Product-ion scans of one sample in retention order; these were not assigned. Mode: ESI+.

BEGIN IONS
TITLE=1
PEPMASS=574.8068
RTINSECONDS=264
101.0710 5
110.0672 5
126.0613 5
294.1653 7
312.1628 5
351.7001 8
352.1935 4
377.9476 4
379.2304 4
423.9951 5
425.2355 6
525.2785 13
525.7702 11
533.0120 5
553.0914 5
568.8049 5
571.8459 5
574.8067 100
END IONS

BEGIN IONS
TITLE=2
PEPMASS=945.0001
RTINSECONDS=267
132.9891 57
186.0708 54
204.0841 55
205.0902 65
270.1465 70
274.0930 55
442.2417 82
572.6509 84
604.3253 51
689.3749 55
691.2933 59
707.8055 70
714.1624 76
723.6073 83
725.7704 54
844.1317 55
941.5187 100
943.4973 91
END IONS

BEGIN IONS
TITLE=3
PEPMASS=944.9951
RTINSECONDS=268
143.0484 17
156.0195 20
192.9502 19
274.0909 19
440.2499 19
535.2834 22
555.7923 33
557.3652 18
566.1979 24
578.2215 23
584.7943 20
585.8353 25
823.2794 18
903.1223 20
914.6191 28
940.7447 26
942.4459 25
945.0010 100
END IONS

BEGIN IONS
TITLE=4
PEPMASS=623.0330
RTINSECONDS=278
125.9885 15
270.1429 10
306.1437 8
331.9512 11
351.9498 10
356.9368 8
361.2041 8
371.9772 8
393.9712 19
413.9768 13
455.9846 13
457.9764 10
476.0095 19
477.9869 44
540.0078 100
541.0037 11
558.0125 42
623.0363 99
END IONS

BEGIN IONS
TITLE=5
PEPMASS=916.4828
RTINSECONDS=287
86.0899 29
163.0641 32
286.1811 27
337.1054 22
549.6148 23
643.3705 27
644.0081 27
655.5530 29
758.9210 22
771.9385 27
782.2009 23
789.3337 30
811.9854 22
829.7853 22
831.4621 27
858.3573 24
858.8184 27
916.4745 100
END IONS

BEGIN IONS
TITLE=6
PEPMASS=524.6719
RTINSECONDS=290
106.0613 39
114.0333 15
131.9652 10
149.0190 11
160.0377 100
161.0393 13
162.0401 17
173.0720 9
201.0648 15
204.0854 9
244.0786 10
247.9532 10
259.0594 11
285.1557 11
333.0902 30
336.1322 10
337.1444 10
424.4756 10
END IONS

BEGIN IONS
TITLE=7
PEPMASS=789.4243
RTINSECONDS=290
101.0620 9
110.0661 11
214.1253 11
229.1523 56
373.1455 26
409.1772 9
458.2366 17
459.2347 10
486.2421 21
487.2365 9
603.5268 20
604.5517 13
605.5457 100
606.5518 41
651.3581 11
666.3424 11
676.6451 10
707.8881 11
END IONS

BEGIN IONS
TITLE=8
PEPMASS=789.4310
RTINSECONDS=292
169.1293 5
184.0687 8
201.0925 5
229.1531 100
230.1530 17
373.1550 14
374.1496 5
458.2343 25
486.2314 30
487.2317 6
537.2673 6
603.5334 7
605.5486 29
606.5532 9
650.3567 15
668.3659 7
669.3562 5
682.3513 14
END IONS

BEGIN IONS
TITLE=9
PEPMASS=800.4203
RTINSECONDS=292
229.1519 100
230.1590 10
373.1549 8
374.1637 8
458.2408 11
486.2295 8
487.2297 7
516.3143 7
624.3298 7
650.3468 11
666.8570 7
668.3572 9
677.8281 9
682.3680 8
711.5468 9
777.6539 9
797.6813 7
800.4111 16
END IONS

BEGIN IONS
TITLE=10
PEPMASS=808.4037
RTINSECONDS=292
169.1384 20
197.0868 15
229.1522 90
271.1421 14
341.1771 20
550.4094 13
580.2749 15
598.0746 21
636.8165 13
651.2159 16
666.3050 16
671.3329 13
672.3642 16
683.3442 13
694.8445 12
695.3229 13
724.1898 13
808.4018 100
END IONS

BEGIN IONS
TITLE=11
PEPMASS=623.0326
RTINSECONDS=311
89.0791 10
292.9309 11
329.9589 18
331.9515 21
336.9488 16
353.9456 13
393.9791 28
413.9738 23
415.9696 12
455.9862 25
457.9822 10
467.8036 10
475.9907 14
477.9889 33
540.0058 94
541.0139 28
558.0266 43
623.0335 100
END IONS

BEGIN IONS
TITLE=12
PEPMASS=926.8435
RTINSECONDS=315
120.0753 4
457.0592 5
569.4044 4
605.5466 4
688.0359 4
771.2632 4
786.2186 4
790.0147 5
812.7478 4
824.6962 4
865.0916 4
878.2832 5
922.0019 42
923.0096 100
923.1912 6
924.0116 34
924.1000 5
925.0388 9
END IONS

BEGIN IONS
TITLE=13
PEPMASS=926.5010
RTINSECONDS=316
391.0013 3
607.5739 3
731.6193 4
753.6945 3
922.0095 100
923.0157 63
924.0104 14
END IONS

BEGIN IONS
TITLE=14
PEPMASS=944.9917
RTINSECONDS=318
173.1280 26
187.1445 15
215.1340 20
219.1679 16
229.1954 18
253.1424 13
306.1450 17
383.3231 16
423.3285 17
423.3625 100
424.3642 52
441.3868 40
442.3848 27
494.2897 15
599.3846 16
672.3934 15
772.6612 15
945.0054 36
END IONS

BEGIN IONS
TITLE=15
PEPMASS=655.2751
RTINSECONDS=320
110.0666 12
129.1011 11
141.0991 8
162.9645 11
168.0596 10
215.0995 9
254.1125 9
351.1403 8
368.2306 8
399.2510 10
450.2621 9
475.7568 9
532.7527 9
571.1354 8
588.8836 8
602.1790 8
615.6020 8
655.2742 100
END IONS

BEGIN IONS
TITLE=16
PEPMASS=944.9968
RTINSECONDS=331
167.0839 75
219.1181 84
270.1424 89
320.1083 72
324.1093 100
330.1251 65
367.2148 74
369.1613 62
598.2531 63
640.8781 66
765.4102 62
770.0180 63
805.6358 66
822.1353 98
824.5930 64
866.7328 64
884.2341 76
942.9201 65
END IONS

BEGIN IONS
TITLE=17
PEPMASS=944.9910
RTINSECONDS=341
104.0504 66
140.0640 80
195.0946 90
215.1343 100
419.1935 91
441.3231 66
489.0071 79
624.9304 72
656.1006 77
662.1612 84
759.8046 68
793.6160 87
812.5839 94
816.9377 69
822.4637 75
832.5284 72
837.8609 86
877.4045 72
END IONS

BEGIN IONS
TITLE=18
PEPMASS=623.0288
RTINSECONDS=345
186.1213 14
201.1604 13
248.9874 28
267.1102 13
290.9223 36
323.1824 17
376.1956 16
393.9718 38
411.9827 14
413.9840 18
433.7419 15
455.9886 19
477.9779 34
528.2272 13
540.0092 100
558.0111 38
588.2051 19
623.0356 78
END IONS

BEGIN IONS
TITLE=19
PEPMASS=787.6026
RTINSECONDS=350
184.0648 8
352.2818 4
603.5356 31
604.5390 8
604.5955 3
605.5491 100
606.5533 38
787.6061 5
END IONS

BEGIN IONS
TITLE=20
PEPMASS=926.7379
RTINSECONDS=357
117.0836 5
120.0742 6
156.0688 7
168.0310 5
189.1165 5
316.1454 7
335.1040 6
463.3166 6
686.7487 6
747.1940 6
787.0049 5
821.4347 6
888.9306 5
904.7079 5
922.0132 28
923.0142 100
924.0107 21
924.4623 6
END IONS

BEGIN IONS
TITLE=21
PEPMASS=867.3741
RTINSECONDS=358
453.1690 100
454.1710 20
455.1736 8
603.5403 4
605.5510 13
863.9568 3
END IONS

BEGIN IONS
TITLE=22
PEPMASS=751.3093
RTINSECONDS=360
84.0753 4
129.0885 5
141.1061 4
161.0883 4
177.1091 7
184.0740 10
214.1596 3
312.1887 5
364.2624 5
420.2296 5
437.1923 100
438.1968 18
475.2812 4
528.9335 4
579.3457 3
595.5845 4
637.3408 3
640.3265 4
END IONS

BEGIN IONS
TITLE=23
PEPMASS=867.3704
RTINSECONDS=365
437.1866 4
453.1670 100
454.1684 25
455.1712 14
456.1697 5
603.5359 4
605.5443 11
END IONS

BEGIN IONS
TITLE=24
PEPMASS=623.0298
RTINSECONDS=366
248.0435 13
331.9500 14
361.0849 15
393.9707 37
413.9745 32
437.1959 26
442.2269 17
455.9902 13
457.0183 15
475.9921 18
477.9864 23
478.9759 13
516.7323 13
537.3516 20
540.0054 100
541.0023 18
558.0157 28
623.0322 72
END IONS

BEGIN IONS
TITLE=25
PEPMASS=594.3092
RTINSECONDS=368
104.1010 3
120.9580 4
142.9330 14
142.9758 3
161.0984 3
234.0852 5
243.1392 4
289.1429 7
292.8899 6
311.1252 100
312.1266 15
329.1333 15
337.2744 6
380.1823 3
424.9941 3
446.2426 3
530.9702 3
577.2430 3
END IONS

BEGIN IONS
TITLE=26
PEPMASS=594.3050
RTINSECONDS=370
123.1118 4
142.9358 13
263.0946 3
285.1829 3
291.1454 5
311.1239 100
312.1241 15
313.1220 5
329.1346 4
336.8046 3
337.2745 4
438.1903 4
443.0675 4
452.4899 4
556.7280 5
END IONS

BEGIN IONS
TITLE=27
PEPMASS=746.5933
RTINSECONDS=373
95.0801 8
133.0845 6
158.0982 5
169.0912 7
170.0593 5
184.0702 100
209.2231 4
212.0995 6
272.1580 4
339.2793 5
603.5331 11
604.5283 7
605.5449 34
605.6332 4
606.5435 16
625.5908 4
691.3533 5
746.6041 8
END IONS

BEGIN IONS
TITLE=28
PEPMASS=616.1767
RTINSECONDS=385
133.0862 12
185.1194 8
264.2665 7
313.2668 8
404.9666 8
443.2248 8
462.5060 7
477.9406 10
514.3202 6
555.1505 7
557.1629 15
558.1664 19
569.2156 6
571.0268 7
588.8615 11
601.5273 6
612.1288 6
616.1797 100
END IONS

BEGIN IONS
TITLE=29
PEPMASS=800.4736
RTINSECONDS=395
184.0701 20
252.2656 9
282.2768 100
283.2807 23
284.2784 5
300.2875 13
605.5434 3
END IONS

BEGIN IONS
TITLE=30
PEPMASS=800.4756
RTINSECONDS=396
87.0507 9
97.0813 6
146.9783 7
178.9433 6
184.0688 78
195.0024 9
211.2014 6
240.1349 6
258.1029 6
267.1767 7
282.2751 100
283.2813 37
300.2878 15
413.1839 9
603.5405 9
605.5508 6
687.1873 7
770.3497 6
END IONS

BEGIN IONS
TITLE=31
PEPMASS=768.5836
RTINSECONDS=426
109.0949 7
112.0814 6
121.1115 6
129.0994 8
133.0786 11
184.0707 100
185.1645 6
215.1382 7
258.2799 7
321.3141 9
361.2772 8
518.5036 6
563.5516 6
606.5367 6
629.5287 10
631.5670 8
709.5190 7
768.5855 10
END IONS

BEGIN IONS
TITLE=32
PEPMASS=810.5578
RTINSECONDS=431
184.0705 100
204.0885 4
207.9975 31
339.2833 5
603.5390 3
605.5516 4
627.5390 14
628.5435 4
629.5469 6
794.5391 3
810.5555 5
END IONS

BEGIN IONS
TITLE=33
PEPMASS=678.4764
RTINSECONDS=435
133.0807 19
177.1071 9
184.0705 100
185.0764 14
247.2047 11
248.2061 6
291.2294 27
292.2302 5
312.1952 6
314.2925 6
341.3089 5
342.1736 6
379.1686 7
487.2574 5
491.2728 6
576.0917 5
661.4335 9
662.4364 5
END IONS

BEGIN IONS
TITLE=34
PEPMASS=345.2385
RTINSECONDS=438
82.0589 4
93.0632 5
95.0683 10
107.0811 3
150.0560 3
161.9543 3
222.9736 4
240.1238 4
247.1237 4
253.2716 15
264.2652 38
265.2687 100
266.2694 15
283.2820 4
END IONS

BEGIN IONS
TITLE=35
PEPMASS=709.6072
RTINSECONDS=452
184.0702 11
366.2955 100
367.3010 15
END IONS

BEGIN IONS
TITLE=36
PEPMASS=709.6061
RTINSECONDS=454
109.0953 7
110.1022 8
121.0969 8
133.0829 10
179.1021 7
184.0709 100
185.0768 16
237.0910 9
237.1085 9
251.9902 9
326.3099 10
363.2105 7
363.2422 9
366.2949 38
367.2202 8
466.3211 8
495.3546 7
590.9179 9
END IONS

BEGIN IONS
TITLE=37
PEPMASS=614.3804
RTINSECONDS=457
126.0499 11
138.0516 60
139.0535 7
144.0609 13
168.0638 44
169.0690 6
186.0753 13
204.0840 38
264.2654 100
265.2672 21
282.2790 12
366.1380 21
367.1494 6
368.1393 5
502.4928 13
504.5133 10
520.5044 52
521.5096 15
END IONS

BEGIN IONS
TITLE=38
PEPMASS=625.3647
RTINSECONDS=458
137.0533 7
175.0721 7
177.1248 7
186.0728 8
264.2646 19
280.0693 7
338.1071 8
341.3120 12
367.2415 7
393.9647 9
475.3225 7
512.2637 7
528.2165 8
536.4985 7
549.3166 9
616.3495 12
622.0262 100
623.0327 27
END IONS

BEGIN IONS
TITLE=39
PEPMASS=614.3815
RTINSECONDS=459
126.0488 8
138.0507 99
144.0619 13
168.0627 28
169.0656 9
186.0726 26
204.0842 50
252.2661 12
264.2669 100
265.2683 10
282.2743 11
366.1360 17
502.4957 20
503.4988 8
505.5087 7
520.5094 77
521.5136 28
522.5205 8
END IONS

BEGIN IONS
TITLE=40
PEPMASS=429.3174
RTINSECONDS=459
131.9692 10
132.9816 8
133.1020 8
137.1342 7
147.1102 10
190.9550 7
194.1954 9
216.0224 8
218.0088 8
237.0750 9
268.1753 9
320.7531 7
324.3161 9
339.2169 15
356.1895 8
371.1887 8
394.9940 12
429.3152 100
END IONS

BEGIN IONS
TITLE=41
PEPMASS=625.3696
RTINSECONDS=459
128.0369 7
168.0631 17
187.0760 7
197.1187 6
219.0965 7
264.2686 33
283.1083 8
307.1915 7
309.1303 8
366.1355 8
377.3135 7
439.3519 8
454.2890 7
497.7751 7
540.0005 8
616.3648 11
622.0287 100
623.0132 21
END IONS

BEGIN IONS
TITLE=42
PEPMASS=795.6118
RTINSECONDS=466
184.0706 100
339.2912 4
341.3010 7
605.5500 10
606.5518 22
607.5573 18
608.5525 5
655.5586 3
735.5135 4
END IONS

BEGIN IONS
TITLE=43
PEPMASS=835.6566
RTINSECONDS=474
146.9757 14
184.0715 100
207.9937 10
241.1508 9
280.2628 11
295.1164 15
341.3031 11
361.2719 38
577.5386 14
605.5463 13
651.5264 20
653.5478 27
689.4159 10
747.4933 15
748.5259 9
776.5914 10
777.6288 10
778.5972 12
END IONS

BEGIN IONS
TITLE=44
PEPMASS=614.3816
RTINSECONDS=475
126.0499 16
138.0509 84
139.0534 8
144.0609 11
168.0621 50
186.0726 30
204.0846 46
252.2660 9
264.2666 100
265.2693 22
282.2776 8
366.1377 21
367.1425 8
502.4980 23
503.4977 8
504.5084 6
520.5071 51
521.5117 15
END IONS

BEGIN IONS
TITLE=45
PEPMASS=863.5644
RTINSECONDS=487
107.0790 9
184.0711 43
186.0771 14
201.1591 9
204.0833 44
264.2696 16
283.0254 10
349.1573 9
502.5026 15
520.5135 50
521.5250 14
601.5503 14
603.5325 95
604.5299 25
605.5477 100
606.5531 15
659.3102 9
844.6047 11
END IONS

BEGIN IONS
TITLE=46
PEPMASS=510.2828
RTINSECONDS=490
181.9806 8
199.0456 8
217.0523 8
249.2199 7
276.9739 8
286.2047 9
291.1587 9
293.0490 5
329.0909 5
361.2022 6
393.2750 9
449.1888 7
450.3583 6
453.2101 40
454.2158 7
471.2252 8
510.2814 100
END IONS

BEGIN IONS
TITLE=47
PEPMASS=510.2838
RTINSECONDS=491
110.0673 14
121.0980 10
147.1162 12
164.0435 18
169.0686 14
181.1548 15
193.0788 12
209.0778 10
255.1173 9
273.9814 10
288.9814 15
319.1166 16
367.2975 17
392.2391 14
453.2098 37
471.2204 11
478.2738 12
510.2825 100
END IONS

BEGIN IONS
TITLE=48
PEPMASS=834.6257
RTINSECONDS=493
93.0679 8
122.1059 8
184.0683 100
184.0956 13
207.9955 8
361.2692 28
472.3482 9
474.3716 10
487.3041 8
549.3011 8
649.5059 9
651.5378 23
653.5423 10
688.4107 11
747.4922 28
749.5018 9
776.5910 17
795.7017 8
END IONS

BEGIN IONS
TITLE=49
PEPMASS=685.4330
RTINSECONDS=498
98.9785 5
138.0539 3
140.0776 5
168.0548 4
184.0699 100
186.0737 5
210.0825 4
233.9768 3
264.2662 8
277.1679 4
285.1014 3
373.1548 3
410.1529 3
411.1947 4
510.2813 4
520.5172 4
521.1388 4
685.4359 71
END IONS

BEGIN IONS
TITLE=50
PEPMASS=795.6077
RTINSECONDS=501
184.0700 100
185.0740 10
606.5484 18
607.5527 9
608.5587 4
735.5306 8
736.5284 3
737.5529 3
795.6012 5
END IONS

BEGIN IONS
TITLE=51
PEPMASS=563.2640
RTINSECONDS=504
104.1010 11
123.0851 11
138.0543 12
157.0868 8
169.0859 6
210.0036 6
262.0345 8
277.1062 7
297.1290 8
381.3481 7
407.2511 6
449.3609 7
504.2472 14
504.3019 10
506.3545 7
522.3722 7
561.3824 6
563.2643 100
END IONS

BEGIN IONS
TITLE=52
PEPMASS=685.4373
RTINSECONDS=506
124.9964 5
126.9851 4
138.0493 3
168.0611 3
184.0699 100
213.0214 4
264.2571 4
275.0783 4
313.1282 3
325.1915 5
327.0744 5
332.2114 4
387.2187 3
433.2319 3
497.2725 3
553.3287 4
649.4362 4
685.4347 69
END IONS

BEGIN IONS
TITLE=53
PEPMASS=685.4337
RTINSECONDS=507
107.0828 9
121.0995 8
133.0622 7
138.0511 16
157.0987 7
184.0706 100
184.1089 14
203.1207 7
241.1885 6
313.2701 7
317.2864 6
331.1828 7
420.1698 6
518.2314 6
553.3472 7
609.3889 7
635.2131 7
685.4333 99
END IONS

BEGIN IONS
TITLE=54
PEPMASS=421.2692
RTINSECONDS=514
95.0807 5
98.9788 19
129.0887 7
133.0968 5
155.0068 37
160.1297 5
163.0146 6
171.1357 100
171.1930 6
172.1368 9
180.9807 7
184.0779 6
211.9368 6
213.9642 10
252.1227 7
261.0438 7
293.1280 9
332.0154 6
END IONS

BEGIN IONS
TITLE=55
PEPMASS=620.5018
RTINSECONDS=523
86.0896 25
104.1033 51
165.1015 42
183.1673 31
184.0703 100
185.0719 28
186.0749 28
250.0927 28
268.1254 33
310.9278 29
359.2590 32
385.3070 36
394.2336 25
486.3087 31
540.0037 48
554.4011 26
617.4148 31
620.5104 80
END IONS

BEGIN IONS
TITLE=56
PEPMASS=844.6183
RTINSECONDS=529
146.9780 8
184.0697 100
185.0720 10
253.2232 6
373.2998 5
605.5604 6
655.5576 8
657.5964 12
661.5574 5
662.5414 10
783.5300 5
785.5319 12
786.5332 5
787.5461 10
789.5760 10
842.6047 6
842.6702 5
844.6218 23
END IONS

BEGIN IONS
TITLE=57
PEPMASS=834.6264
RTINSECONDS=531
109.0581 4
123.1095 4
146.9770 10
184.0697 100
207.9968 7
269.2288 5
361.2763 15
362.2731 4
385.2762 5
474.3705 10
589.3198 5
652.5945 4
653.5518 11
653.6160 5
747.4856 4
776.5901 13
777.5981 9
832.5836 6
END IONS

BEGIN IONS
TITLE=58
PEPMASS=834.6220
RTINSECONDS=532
146.9796 8
184.0701 100
186.0734 5
280.2724 4
336.2182 5
361.2733 18
362.2836 8
389.3079 5
575.5010 7
649.5159 10
651.5549 5
652.5344 6
652.6030 7
653.5886 5
747.5005 9
776.5949 10
777.6099 6
832.5873 5
END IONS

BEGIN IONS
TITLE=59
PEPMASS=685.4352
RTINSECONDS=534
89.0557 2
184.0707 7
195.0583 1
299.2622 1
318.2126 1
369.3545 1
441.2025 2
496.2793 2
498.2664 2
552.3445 2
553.3296 2
554.3535 2
601.5140 1
608.3918 3
609.3961 4
610.4046 1
665.4483 3
685.4330 100
END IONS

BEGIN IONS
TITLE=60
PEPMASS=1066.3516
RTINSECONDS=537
184.0694 27
185.0739 6
385.1690 10
596.4848 9
703.5717 100
704.5694 24
705.5762 7
725.5497 37
726.5649 29
726.9810 6
727.5566 5
731.0394 7
757.5258 7
794.6834 6
808.5868 7
809.5758 6
820.6046 8
919.4873 11
END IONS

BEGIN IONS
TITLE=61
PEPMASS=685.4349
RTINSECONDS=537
109.0949 4
146.9778 6
184.0711 20
184.1020 7
197.0772 5
201.0717 5
264.2629 6
299.2533 6
317.2048 6
332.3011 6
393.2315 4
496.2646 6
496.3220 5
553.3277 6
553.3581 6
665.4506 4
667.4402 4
685.4327 100
END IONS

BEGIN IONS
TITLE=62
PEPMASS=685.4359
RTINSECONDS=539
118.0812 7
134.0733 9
163.0651 5
184.0744 18
207.0912 6
283.3034 6
323.1494 4
339.2857 5
342.3116 6
354.1607 6
493.3063 5
583.4169 5
609.4057 8
610.4124 5
627.4330 5
629.3290 4
665.4556 5
685.4368 100
END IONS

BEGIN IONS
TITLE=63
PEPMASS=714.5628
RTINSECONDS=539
117.0918 5
184.0704 100
184.1226 4
186.0713 5
233.1676 4
290.1790 4
337.2799 5
339.2876 15
542.4896 6
542.5506 4
543.4799 5
575.5029 16
576.5185 4
577.5142 4
666.4833 25
667.5068 6
703.5736 9
704.5720 11
END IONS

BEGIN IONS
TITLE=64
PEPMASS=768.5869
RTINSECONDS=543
146.9774 8
184.0708 100
185.0742 3
563.5377 6
709.5128 15
710.5170 7
768.5848 11
END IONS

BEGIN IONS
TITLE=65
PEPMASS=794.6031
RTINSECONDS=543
146.9780 7
184.0702 100
185.0746 5
589.5554 4
605.5496 9
606.5523 10
607.5554 5
611.5357 3
735.5275 13
736.5281 7
737.5428 8
794.6043 17
END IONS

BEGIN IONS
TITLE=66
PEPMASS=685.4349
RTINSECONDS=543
149.1330 4
184.0694 10
238.1903 3
287.2625 4
307.1530 5
339.2775 3
364.2786 3
380.2684 3
421.3604 4
496.3514 4
504.4411 4
553.3401 4
554.3503 4
608.3926 3
627.4251 3
664.4492 3
665.4634 5
685.4363 100
END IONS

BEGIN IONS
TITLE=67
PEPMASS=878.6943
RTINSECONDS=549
184.0699 100
185.0765 3
601.5298 3
603.5295 3
817.5989 6
818.6026 4
819.6174 3
874.6641 4
875.6540 5
876.6715 14
878.7004 13
END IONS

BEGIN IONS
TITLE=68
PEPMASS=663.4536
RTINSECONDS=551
97.0579 6
104.1012 8
111.0730 8
124.9989 6
136.0782 6
147.1122 6
184.0698 100
229.1997 6
295.1539 8
321.2393 6
383.1313 9
439.1979 18
495.2644 79
496.2708 23
551.3279 46
552.3283 8
607.3944 13
608.3946 8
END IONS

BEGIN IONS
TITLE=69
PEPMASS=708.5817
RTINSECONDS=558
184.0707 100
185.0744 24
186.0753 12
END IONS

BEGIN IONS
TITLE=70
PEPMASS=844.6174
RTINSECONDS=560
184.0691 100
184.1242 9
241.0969 5
386.2396 4
469.2304 5
550.2900 5
655.5634 10
658.6349 6
659.6054 10
781.5547 4
783.5499 7
784.5217 5
785.5482 12
786.5347 12
840.7079 6
842.6165 6
842.6682 6
844.6221 10
END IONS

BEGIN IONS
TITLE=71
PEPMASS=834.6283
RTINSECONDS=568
77.0321 5
146.9776 5
184.0704 100
185.0800 7
207.9994 10
361.2747 17
362.2766 11
389.3062 8
575.5021 6
576.5031 5
651.5277 8
652.5297 7
653.5983 5
773.4988 6
776.5941 15
777.5394 5
777.5942 6
832.6012 7
END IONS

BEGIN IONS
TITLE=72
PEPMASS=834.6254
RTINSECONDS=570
133.0946 7
184.0703 100
185.0787 7
207.9957 5
361.2711 14
362.2781 8
389.3737 5
474.3756 6
651.5397 5
652.6006 13
653.5452 11
694.6350 6
773.5042 7
775.5233 5
776.6059 9
777.5930 5
832.5845 7
834.6185 11
END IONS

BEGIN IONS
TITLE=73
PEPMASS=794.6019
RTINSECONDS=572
146.9772 4
184.0700 100
185.0746 4
589.5497 4
605.5527 11
606.5527 12
607.5493 4
735.5270 8
736.5317 3
737.5380 4
794.6019 12
END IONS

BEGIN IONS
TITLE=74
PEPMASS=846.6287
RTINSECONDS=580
146.9787 16
184.0691 100
185.0732 6
350.3138 4
571.2754 4
605.5381 7
649.3657 4
659.6105 6
661.5762 4
783.5229 8
784.5479 6
785.5320 5
786.5372 4
787.5683 9
789.5587 7
807.9832 7
844.6127 10
846.6377 13
END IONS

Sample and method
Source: Homo sapiens
Acquired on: maXis
Preparation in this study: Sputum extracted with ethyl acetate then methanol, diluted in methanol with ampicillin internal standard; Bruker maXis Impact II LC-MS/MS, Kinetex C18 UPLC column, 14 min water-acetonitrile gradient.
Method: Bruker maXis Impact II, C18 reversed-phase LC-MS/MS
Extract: ethyl acetate and methanol
Material: sputum
Clinical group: cystic fibrosis
Title: Longitudinal CF Sputum Samples
Tags: Cystic Fibrosis
